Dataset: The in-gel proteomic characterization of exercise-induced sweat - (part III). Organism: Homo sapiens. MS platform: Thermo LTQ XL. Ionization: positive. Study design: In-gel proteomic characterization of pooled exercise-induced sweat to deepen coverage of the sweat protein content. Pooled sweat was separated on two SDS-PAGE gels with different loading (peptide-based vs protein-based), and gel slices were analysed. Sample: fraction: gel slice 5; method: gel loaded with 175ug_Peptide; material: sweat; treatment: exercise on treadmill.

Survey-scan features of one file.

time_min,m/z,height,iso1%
5.40,354.870,6.6e2,-
5.43,394.302,9.1e2,-
5.48,355.839,6.7e2,-
5.55,358.873,7.6e2,-
5.60,399.805,7.2e2,-
5.62,367.836,5.5e2,-
5.65,434.859,6.8e2,-
5.70,354.881,7.1e2,-
5.72,418.868,6.9e2,-
5.80,430.858,5.4e2,-
5.82,402.982,9.1e2,-
5.84,432.857,8.4e2,-
5.84,371.883,7.3e2,-
5.89,428.841,8.5e2,-
5.91,399.006,1.0e3,-
5.91,418.869,7.9e2,-
5.91,441.298,6.7e2,-
5.94,394.845,1.3e3,-
5.94,460.952,1.0e3,-
5.99,374.904,1.5e3,-
6.01,452.881,7.2e2,-
6.01,378.880,6.0e2,-
6.08,369.123,1.0e3,-
6.08,352.923,5.3e2,-
6.15,455.861,9.8e2,-
6.15,385.847,9.7e2,-
6.15,352.885,9.2e2,-
6.15,388.894,9.0e2,-
6.16,358.067,7.5e2,-
6.19,416.826,6.9e2,-
6.28,374.904,1.0e3,-
6.50,478.835,6.6e2,-
6.50,379.830,4.2e2,-
6.61,354.851,7.4e2,-
6.65,402.982,7.6e2,-
6.68,358.873,1.0e3,-
6.68,364.122,8.9e2,-
6.68,400.861,8.5e2,-
6.68,373.924,5.0e2,-
6.68,367.837,4.6e2,-
6.74,362.027,4.8e2,-
6.80,361.032,3.8e2,-
6.83,403.964,4.8e2,-
6.88,534.971,6.7e2,-
6.94,505.105,4.9e2,-
6.97,362.026,6.3e2,-
6.97,358.067,5.6e2,-
6.97,520.065,4.7e2,-
7.02,477.001,4.4e2,-
7.04,577.127,5.6e2,-
7.04,461.950,4.3e2,-
7.07,373.081,9.7e2,-
7.07,367.993,5.0e2,-
7.11,475.379,8.4e2,-
7.24,384.151,1.4e3,-
7.24,552.191,1.0e3,-
7.24,360.151,5.2e2,-
7.26,365.106,3.3e3,-
7.26,390.138,2.8e3,-
7.26,404.117,2.1e3,-
7.26,527.159,1.7e3,-
7.26,689.212,7.8e2,-
7.29,366.176,5.4e3,16
7.29,393.298,3.9e3,23
7.29,480.169,2.4e3,-
7.29,508.250,1.7e3,-
7.29,434.128,1.2e3,-
7.29,363.091,1.1e3,-
7.29,376.122,7.4e2,-
7.34,437.213,3.5e3,-
7.34,413.267,2.9e3,33
7.34,391.285,2.9e3,-
7.34,371.316,2.6e3,-
7.34,382.791,1.3e3,-
7.34,579.287,1.2e3,-
7.34,441.298,1.0e3,-
7.34,419.316,8.9e2,-
7.34,422.128,8.6e2,-
7.34,442.767,7.4e2,-
7.38,404.820,1.5e3,-
7.49,460.952,1.3e3,-
7.49,366.796,1.0e3,-
7.49,682.889,1.0e3,-
7.55,376.821,6.4e3,-
7.55,367.972,6.1e3,-
7.55,382.838,5.4e3,-
7.55,372.927,5.1e3,-
7.55,381.875,5.0e3,-
7.55,403.856,3.3e3,-
7.55,355.901,3.2e3,-
7.55,398.803,2.9e3,-
7.55,377.883,2.8e3,-
7.55,420.785,2.3e3,-
7.55,502.787,1.6e3,-
7.55,402.855,1.6e3,-
7.55,360.810,1.3e3,-
7.55,458.820,1.1e3,-
7.55,565.864,8.2e2,-
7.55,434.875,7.4e2,-
7.60,429.793,2.8e3,-
7.60,570.820,1.8e3,-
7.60,413.926,1.8e3,-
7.60,435.908,1.6e3,-
7.60,489.803,1.5e3,-
7.60,436.810,1.5e3,-
7.60,596.825,1.5e3,-
7.60,387.822,1.1e3,-
7.60,578.822,9.3e2,-
7.62,423.836,5.8e3,-
7.62,430.854,5.5e3,-
7.62,559.811,4.8e3,-
7.62,566.829,3.5e3,-
7.62,689.769,3.3e3,-
7.62,530.857,2.5e3,-
7.62,405.832,1.9e3,-
7.62,454.834,1.6e3,-
7.62,436.871,1.5e3,-
7.62,671.765,1.4e3,-
7.62,825.745,1.4e3,-
7.62,394.883,9.9e2,-
7.62,586.794,8.1e2,-
7.66,418.881,2.6e3,-
7.66,571.805,2.0e3,-
7.66,427.813,1.2e3,-
7.66,541.806,1.2e3,-
7.66,598.870,1.1e3,-
7.66,680.863,9.8e2,-
7.66,445.824,8.7e2,-
7.66,675.774,7.1e2,-
7.66,848.733,6.7e2,-
7.75,464.890,7.6e2,-
7.75,562.899,7.2e2,-
7.84,539.799,1.2e3,-
7.84,358.067,7.0e2,-
7.84,428.852,6.7e2,-
7.84,751.805,6.6e2,-
7.84,451.228,6.6e2,-
7.84,377.933,6.4e2,-
7.93,354.884,2.2e3,-
7.93,381.866,1.8e3,-
7.93,380.191,1.3e3,-
7.93,615.830,1.2e3,-
7.93,636.788,1.2e3,-
7.93,595.829,7.1e2,-
7.93,586.858,6.8e2,-
7.93,734.846,6.5e2,-
7.93,614.842,6.2e2,-
7.93,594.849,6.2e2,-
7.93,525.849,6.1e2,-
7.93,1011.723,6.0e2,-
7.93,796.853,4.7e2,-
8.09,354.930,1.5e3,-
8.09,660.877,1.2e3,-
8.09,585.913,1.1e3,-
8.09,500.814,1.1e3,-
8.09,767.791,9.8e2,-
8.09,369.860,9.7e2,-
8.09,839.775,6.8e2,-
8.09,995.758,6.4e2,-
8.09,833.827,5.8e2,-
8.09,382.880,3.6e2,-
8.25,581.891,2.7e3,-
8.25,373.884,1.4e3,-
8.25,600.865,8.4e2,-
8.25,857.741,7.5e2,-
8.25,617.811,6.7e2,-
8.25,488.807,5.0e2,-
8.25,402.982,4.9e2,-
8.41,738.771,4.3e3,-
8.41,496.882,1.3e3,-
8.41,497.865,1.2e3,-
8.41,380.884,8.4e2,-
8.41,1004.704,8.4e2,-
8.41,520.830,7.3e2,-
8.41,612.841,7.1e2,-
8.41,577.848,7.0e2,-
8.41,623.799,6.6e2,-
8.41,759.766,6.1e2,-
8.41,856.802,5.5e2,-
8.41,449.878,5.3e2,-
8.41,621.806,4.3e2,-
8.41,453.857,4.1e2,-
8.52,606.772,3.0e3,-
8.52,874.746,2.7e3,-
8.52,705.801,2.2e3,-
8.52,561.876,1.8e3,-
8.52,451.861,1.4e3,-
8.52,417.886,1.2e3,-
8.52,461.850,1.2e3,-
8.52,452.864,1.0e3,-
8.52,707.794,1.0e3,-
8.52,360.907,9.3e2,-
8.52,691.813,8.0e2,-
8.52,373.081,6.7e2,-
8.52,533.855,6.7e2,-
8.52,986.762,6.1e2,-
8.52,384.896,5.9e2,-
8.52,394.302,5.8e2,-
8.52,797.756,5.5e2,-
8.52,493.871,5.0e2,-
